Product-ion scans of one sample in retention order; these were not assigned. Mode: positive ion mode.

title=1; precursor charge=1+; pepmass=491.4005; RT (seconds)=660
Product m/z & Int. \\
91.904 & 2 \\
125.060 & 4 \\
137.060 & 88 \\
151.076 & 3 \\
473.436 & 56 \\
491.407 & 100 \\

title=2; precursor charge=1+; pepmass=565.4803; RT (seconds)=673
Product m/z & Int. \\
81.070 & 5 \\
91.903 & 10 \\
103.998 & 5 \\
275.799 & 4 \\
281.296 & 9 \\
282.279 & 37 \\
297.203 & 15 \\
299.307 & 5 \\
309.327 & 15 \\
310.310 & 40 \\
343.246 & 5 \\
547.484 & 5 \\
565.482 & 100 \\

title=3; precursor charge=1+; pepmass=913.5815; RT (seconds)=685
Product m/z & Int. \\
97.029 & 4 \\
227.201 & 4 \\
351.150 & 3 \\
405.138 & 6 \\
497.312 & 5 \\
517.219 & 4 \\
591.260 & 4 \\
596.742 & 4 \\
635.248 & 4 \\
657.343 & 15 \\
659.358 & 16 \\
751.520 & 4 \\
913.585 & 100 \\

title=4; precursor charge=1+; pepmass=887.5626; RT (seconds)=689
Product m/z & Int. \\
113.849 & 5 \\
459.218 & 6 \\
460.224 & 10 \\
461.234 & 8 \\
473.231 & 9 \\
533.254 & 18 \\
575.264 & 6 \\
593.277 & 19 \\
646.037 & 6 \\
705.392 & 6 \\
760.472 & 7 \\
827.543 & 24 \\
887.569 & 100 \\

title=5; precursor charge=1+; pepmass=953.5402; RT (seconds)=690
Product m/z & Int. \\
91.902 & 6 \\
91.907 & 6 \\
108.848 & 6 \\
414.152 & 7 \\
515.205 & 27 \\
517.227 & 7 \\
526.283 & 8 \\
529.221 & 9 \\
553.211 & 6 \\
571.231 & 33 \\
587.227 & 69 \\
588.237 & 23 \\
597.211 & 12 \\
615.221 & 13 \\
625.216 & 9 \\
643.214 & 53 \\
675.244 & 100 \\
847.496 & 8 \\
850.558 & 7 \\
859.960 & 7 \\
953.539 & 85 \\

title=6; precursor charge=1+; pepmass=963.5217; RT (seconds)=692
Product m/z & Int. \\
91.904 & 6 \\
206.846 & 2 \\
418.280 & 3 \\
497.220 & 3 \\
541.221 & 100 \\
563.204 & 12 \\
607.196 & 4 \\
617.235 & 8 \\
620.545 & 3 \\
653.255 & 4 \\
895.532 & 15 \\
917.514 & 7 \\

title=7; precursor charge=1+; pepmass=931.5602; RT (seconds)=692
Product m/z & Int. \\
81.070 & 4 \\
91.905 & 4 \\
93.070 & 3 \\
268.840 & 4 \\
273.918 & 4 \\
423.652 & 4 \\
493.224 & 4 \\
517.224 & 8 \\
535.234 & 20 \\
551.231 & 4 \\
561.210 & 5 \\
565.245 & 100 \\
566.254 & 39 \\
593.244 & 18 \\
595.254 & 18 \\
621.232 & 10 \\
625.265 & 6 \\
653.260 & 49 \\
685.544 & 4 \\
873.547 & 15 \\

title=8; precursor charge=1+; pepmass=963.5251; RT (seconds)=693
Product m/z & Int. \\
130.979 & 2 \\
260.773 & 3 \\
541.137 & 5 \\
541.221 & 100 \\
563.201 & 12 \\
617.238 & 6 \\
621.211 & 5 \\
641.419 & 3 \\
653.267 & 5 \\
895.530 & 17 \\
917.512 & 4 \\
939.844 & 3 \\

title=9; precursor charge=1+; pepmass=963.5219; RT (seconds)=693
Product m/z & Int. \\
93.980 & 2 \\
453.296 & 3 \\
512.177 & 3 \\
541.221 & 100 \\
563.201 & 16 \\
617.236 & 8 \\
621.203 & 6 \\
653.257 & 5 \\
895.538 & 12 \\
917.514 & 5 \\

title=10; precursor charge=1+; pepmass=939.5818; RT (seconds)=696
Product m/z & Int. \\
85.029 & 6 \\
86.911 & 5 \\
91.905 & 12 \\
164.094 & 5 \\
166.827 & 5 \\
478.761 & 6 \\
483.118 & 6 \\
497.182 & 16 \\
521.308 & 8 \\
556.196 & 100 \\
629.225 & 79 \\
659.362 & 22 \\
661.245 & 11 \\
683.360 & 10 \\

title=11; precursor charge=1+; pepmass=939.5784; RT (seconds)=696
Product m/z & Int. \\
91.904 & 11 \\
97.028 & 6 \\
405.139 & 10 \\
497.181 & 14 \\
497.308 & 10 \\
556.195 & 100 \\
597.207 & 8 \\
629.225 & 78 \\
659.362 & 26 \\
661.255 & 11 \\
683.361 & 13 \\

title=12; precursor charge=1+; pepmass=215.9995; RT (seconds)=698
Product m/z & Int. \\
87.977 & 100 \\
108.125 & 2 \\
121.102 & 3 \\
123.080 & 5 \\
157.026 & 3 \\
168.904 & 3 \\
173.989 & 59 \\
213.880 & 2 \\

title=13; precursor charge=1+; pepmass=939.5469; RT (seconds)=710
Product m/z & Int. \\
94.113 & 4 \\
110.084 & 5 \\
142.001 & 5 \\
234.249 & 5 \\
497.185 & 11 \\
556.196 & 100 \\
569.205 & 8 \\
597.205 & 6 \\
601.927 & 6 \\
629.227 & 81 \\
661.244 & 21 \\

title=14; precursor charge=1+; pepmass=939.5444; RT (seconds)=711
Product m/z & Int. \\
87.977 & 6 \\
192.095 & 6 \\
207.264 & 6 \\
497.181 & 26 \\
498.300 & 7 \\
502.267 & 6 \\
556.196 & 100 \\
568.194 & 7 \\
569.208 & 11 \\
597.207 & 9 \\
629.226 & 100 \\
632.905 & 6 \\
655.565 & 8 \\
661.241 & 22 \\
727.639 & 8 \\
747.487 & 7 \\
897.171 & 7 \\

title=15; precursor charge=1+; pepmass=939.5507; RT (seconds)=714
Product m/z & Int. \\
91.905 & 7 \\
111.094 & 5 \\
218.270 & 5 \\
365.341 & 5 \\
497.183 & 17 \\
556.195 & 100 \\
568.208 & 6 \\
629.226 & 88 \\
661.238 & 15 \\

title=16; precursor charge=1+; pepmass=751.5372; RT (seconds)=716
Product m/z & Int. \\
85.101 & 3 \\
88.878 & 3 \\
495.293 & 13 \\
497.308 & 24 \\
647.287 & 3 \\
751.533 & 100 \\

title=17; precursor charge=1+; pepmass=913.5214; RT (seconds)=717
Product m/z & Int. \\
81.992 & 3 \\
91.902 & 4 \\
91.907 & 3 \\
95.086 & 3 \\
109.101 & 4 \\
313.275 & 3 \\
429.972 & 3 \\
497.312 & 15 \\
521.309 & 6 \\
530.729 & 3 \\
570.455 & 3 \\
777.549 & 100 \\

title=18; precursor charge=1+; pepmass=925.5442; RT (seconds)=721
Product m/z & Int. \\
187.230 & 2 \\
245.832 & 3 \\
268.969 & 2 \\
355.070 & 2 \\
485.432 & 3 \\
511.213 & 4 \\
518.916 & 2 \\
529.172 & 3 \\
539.206 & 100 \\
546.705 & 3 \\
549.750 & 3 \\
571.232 & 4 \\
615.221 & 15 \\
643.379 & 3 \\
647.249 & 43 \\
791.816 & 3 \\
925.543 & 25 \\

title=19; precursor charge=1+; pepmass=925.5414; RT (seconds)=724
Product m/z & Int. \\
86.865 & 3 \\
91.905 & 8 \\
136.904 & 3 \\
277.693 & 4 \\
340.907 & 3 \\
516.225 & 3 \\
539.206 & 100 \\
571.234 & 10 \\
615.223 & 17 \\
647.250 & 36 \\
925.536 & 28 \\

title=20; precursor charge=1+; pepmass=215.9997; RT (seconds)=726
Product m/z & Int. \\
87.977 & 100 \\
99.058 & 2 \\
101.011 & 2 \\
111.117 & 3 \\
118.951 & 3 \\
123.080 & 4 \\
173.989 & 62 \\
175.034 & 5 \\
216.001 & 3 \\

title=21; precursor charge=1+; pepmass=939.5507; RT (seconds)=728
Product m/z & Int. \\
91.903 & 12 \\
105.848 & 5 \\
113.137 & 5 \\
122.977 & 5 \\
302.123 & 6 \\
497.181 & 10 \\
556.197 & 100 \\
569.206 & 10 \\
629.227 & 87 \\
661.254 & 17 \\
697.602 & 5 \\

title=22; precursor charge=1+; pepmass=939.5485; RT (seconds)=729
Product m/z & Int. \\
82.019 & 5 \\
127.986 & 5 \\
175.805 & 6 \\
497.183 & 16 \\
553.223 & 11 \\
556.196 & 88 \\
569.209 & 9 \\
585.242 & 6 \\
597.206 & 8 \\
629.227 & 100 \\
661.252 & 24 \\

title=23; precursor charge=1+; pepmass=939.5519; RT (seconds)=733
Product m/z & Int. \\
230.000 & 4 \\
314.060 & 4 \\
447.022 & 5 \\
493.220 & 5 \\
497.182 & 19 \\
553.219 & 8 \\
556.196 & 96 \\
569.204 & 7 \\
587.220 & 9 \\
629.228 & 100 \\
661.252 & 19 \\
907.527 & 8 \\
939.557 & 8 \\

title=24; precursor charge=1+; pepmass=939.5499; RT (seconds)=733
Product m/z & Int. \\
83.016 & 3 \\
91.902 & 5 \\
91.907 & 6 \\
151.124 & 4 \\
202.817 & 4 \\
480.574 & 4 \\
497.182 & 23 \\
524.169 & 5 \\
556.196 & 100 \\
556.281 & 6 \\
569.203 & 6 \\
585.249 & 6 \\
587.220 & 8 \\
597.201 & 6 \\
629.226 & 97 \\
661.256 & 20 \\
759.985 & 5 \\
897.327 & 4 \\
907.530 & 7 \\
939.547 & 7 \\

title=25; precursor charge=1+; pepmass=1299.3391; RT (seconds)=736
Product m/z & Int. \\
91.057 & 100 \\
91.904 & 13 \\
114.073 & 7 \\
149.045 & 7 \\
167.056 & 26 \\
169.052 & 7 \\
225.043 & 13 \\
239.095 & 17 \\
285.010 & 44 \\
286.011 & 18 \\
287.008 & 21 \\
288.010 & 7 \\
299.062 & 47 \\
300.063 & 25 \\
301.058 & 29 \\
355.069 & 43 \\
356.070 & 31 \\
357.069 & 42 \\
358.069 & 19 \\
359.028 & 35 \\
359.069 & 8 \\
360.028 & 27 \\
361.027 & 37 \\
362.026 & 17 \\
374.082 & 8 \\
393.719 & 7 \\
409.817 & 8 \\
429.093 & 9 \\
430.085 & 10 \\
431.085 & 9 \\
432.088 & 11 \\
494.392 & 7 \\
577.152 & 7 \\
824.248 & 7 \\
863.414 & 7 \\
1053.524 & 9 \\

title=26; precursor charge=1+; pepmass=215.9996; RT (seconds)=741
Product m/z & Int. \\
87.977 & 100 \\
90.866 & 2 \\
121.101 & 4 \\
123.080 & 3 \\
173.989 & 67 \\
199.097 & 2 \\

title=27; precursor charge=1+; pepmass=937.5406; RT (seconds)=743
Product m/z & Int. \\
248.802 & 2 \\
341.804 & 3 \\
378.466 & 2 \\
551.206 & 100 \\
583.241 & 3 \\
595.198 & 3 \\
627.225 & 13 \\
659.249 & 49 \\
847.422 & 3 \\
937.541 & 27 \\

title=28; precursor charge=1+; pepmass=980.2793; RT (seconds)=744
Product m/z & Int. \\
91.018 & 3 \\
91.057 & 46 \\
103.871 & 3 \\
114.074 & 4 \\
122.972 & 4 \\
140.186 & 4 \\
149.045 & 11 \\
167.056 & 49 \\
221.085 & 13 \\
225.043 & 34 \\
227.022 & 5 \\
239.095 & 52 \\
268.980 & 4 \\
281.051 & 10 \\
283.031 & 5 \\
285.009 & 19 \\
295.102 & 7 \\
299.062 & 100 \\
342.995 & 5 \\
344.976 & 13 \\
355.070 & 35 \\
358.987 & 6 \\
359.029 & 51 \\
373.083 & 5 \\
380.921 & 4 \\
415.035 & 14 \\
418.995 & 5 \\
429.089 & 23 \\
503.104 & 6 \\
792.492 & 4 \\

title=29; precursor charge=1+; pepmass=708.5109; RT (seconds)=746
Product m/z & Int. \\
101.965 & 4 \\
107.940 & 4 \\
180.186 & 5 \\
327.080 & 9 \\
327.128 & 5 \\
364.830 & 6 \\
383.141 & 25 \\
438.364 & 5 \\
439.203 & 46 \\
481.483 & 5 \\
495.266 & 100 \\
497.273 & 5 \\
551.329 & 45 \\
554.335 & 5 \\
607.392 & 59 \\
663.455 & 44 \\

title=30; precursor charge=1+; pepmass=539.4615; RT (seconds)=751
Product m/z & Int. \\
232.083 & 1 \\
252.269 & 3 \\
253.273 & 2 \\
264.269 & 17 \\
265.272 & 21 \\
265.855 & 1 \\
282.281 & 2 \\
283.283 & 2 \\
329.828 & 1 \\
361.014 & 1 \\
521.515 & 3 \\
539.465 & 100 \\

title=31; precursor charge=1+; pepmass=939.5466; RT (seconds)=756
Product m/z & Int. \\
84.918 & 3 \\
86.906 & 3 \\
152.838 & 3 \\
447.703 & 3 \\
469.188 & 3 \\
497.182 & 12 \\
512.771 & 3 \\
513.179 & 9 \\
514.180 & 9 \\
524.167 & 4 \\
525.215 & 18 \\
526.216 & 29 \\
528.191 & 3 \\
543.226 & 8 \\
553.220 & 5 \\
555.186 & 10 \\
556.195 & 89 \\
569.207 & 5 \\
574.247 & 8 \\
587.211 & 5 \\
597.202 & 4 \\
601.230 & 59 \\
602.232 & 92 \\
628.222 & 5 \\
629.227 & 100 \\
661.249 & 15 \\
880.537 & 4 \\
939.548 & 7 \\

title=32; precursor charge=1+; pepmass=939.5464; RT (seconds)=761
Product m/z & Int. \\
91.903 & 10 \\
127.834 & 3 \\
150.964 & 4 \\
360.067 & 4 \\
384.868 & 4 \\
497.184 & 16 \\
514.177 & 8 \\
524.169 & 4 \\
525.222 & 10 \\
526.216 & 8 \\
543.229 & 4 \\
556.196 & 100 \\
569.205 & 9 \\
570.231 & 5 \\
587.219 & 7 \\
597.206 & 5 \\
601.228 & 26 \\
602.234 & 49 \\
629.225 & 99 \\
661.257 & 27 \\
939.558 & 10 \\

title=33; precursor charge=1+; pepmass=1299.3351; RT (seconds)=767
Product m/z & Int. \\
91.057 & 100 \\
93.054 & 14 \\
149.045 & 12 \\
167.056 & 29 \\
169.052 & 7 \\
211.118 & 6 \\
225.044 & 25 \\
239.094 & 8 \\
268.978 & 12 \\
285.009 & 39 \\
286.010 & 14 \\
287.007 & 26 \\
299.061 & 38 \\
300.062 & 28 \\
301.060 & 30 \\
303.021 & 8 \\
355.070 & 42 \\
356.070 & 30 \\
357.070 & 31 \\
358.069 & 18 \\
359.029 & 29 \\
360.030 & 23 \\
361.028 & 35 \\
362.027 & 10 \\
371.102 & 14 \\
373.093 & 7 \\
382.019 & 7 \\
403.792 & 7 \\
429.090 & 12 \\
431.089 & 11 \\
836.065 & 7 \\
894.632 & 7 \\
923.981 & 8 \\
1124.682 & 8 \\
1152.781 & 7 \\
1299.317 & 26 \\

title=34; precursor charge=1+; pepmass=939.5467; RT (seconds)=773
Product m/z & Int. \\
81.070 & 3 \\
84.072 & 3 \\
138.818 & 4 \\
155.004 & 4 \\
317.964 & 4 \\
428.835 & 4 \\
497.184 & 14 \\
524.161 & 5 \\
556.196 & 100 \\
569.209 & 6 \\
604.591 & 4 \\
629.225 & 92 \\
661.253 & 13 \\

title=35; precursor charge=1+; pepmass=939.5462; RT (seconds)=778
Product m/z & Int. \\
104.936 & 4 \\
227.796 & 4 \\
280.774 & 5 \\
375.201 & 5 \\
438.501 & 5 \\
438.880 & 4 \\
497.181 & 13 \\
556.196 & 100 \\
569.206 & 9 \\
587.217 & 8 \\
597.201 & 8 \\
629.227 & 94 \\
661.251 & 20 \\

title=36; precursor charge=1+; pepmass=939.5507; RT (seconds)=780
Product m/z & Int. \\
100.926 & 3 \\
191.848 & 4 \\
497.181 & 22 \\
514.584 & 4 \\
524.167 & 4 \\
556.195 & 100 \\
569.202 & 9 \\
574.200 & 5 \\
587.220 & 6 \\
629.226 & 89 \\
661.255 & 23 \\

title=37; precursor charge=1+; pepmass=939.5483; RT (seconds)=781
Product m/z & Int. \\
79.919 & 3 \\
105.069 & 4 \\
328.932 & 4 \\
334.926 & 4 \\
496.171 & 5 \\
497.184 & 23 \\
556.196 & 100 \\
569.201 & 7 \\
587.223 & 9 \\
629.227 & 95 \\
661.255 & 18 \\

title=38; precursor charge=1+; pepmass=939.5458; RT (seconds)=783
Product m/z & Int. \\
78.952 & 3 \\
160.908 & 3 \\
176.137 & 3 \\
199.008 & 3 \\
301.691 & 3 \\
322.049 & 3 \\
497.182 & 12 \\
526.180 & 3 \\
556.196 & 100 \\
569.211 & 5 \\
587.220 & 10 \\
597.205 & 5 \\
629.226 & 77 \\
661.255 & 21 \\
939.550 & 5 \\

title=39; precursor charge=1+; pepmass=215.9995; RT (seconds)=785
Product m/z & Int. \\
87.977 & 100 \\
121.101 & 4 \\
123.081 & 3 \\
173.989 & 65 \\
175.033 & 4 \\

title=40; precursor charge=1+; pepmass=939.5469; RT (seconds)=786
Product m/z & Int. \\
139.877 & 3 \\
340.410 & 3 \\
354.426 & 4 \\
497.180 & 19 \\
503.024 & 3 \\
553.220 & 5 \\
556.195 & 100 \\
569.204 & 10 \\
574.208 & 4 \\
587.220 & 11 \\
597.208 & 5 \\
629.226 & 100 \\
661.256 & 23 \\
939.550 & 6 \\

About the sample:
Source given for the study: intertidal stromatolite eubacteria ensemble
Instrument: Q Exactive
Preparation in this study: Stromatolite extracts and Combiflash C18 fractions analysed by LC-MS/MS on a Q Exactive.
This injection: material: stromatolite; setting: intertidal pool; flag: 1
Data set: South African Stromatolites 03/18 Scoenmakerskop
Repository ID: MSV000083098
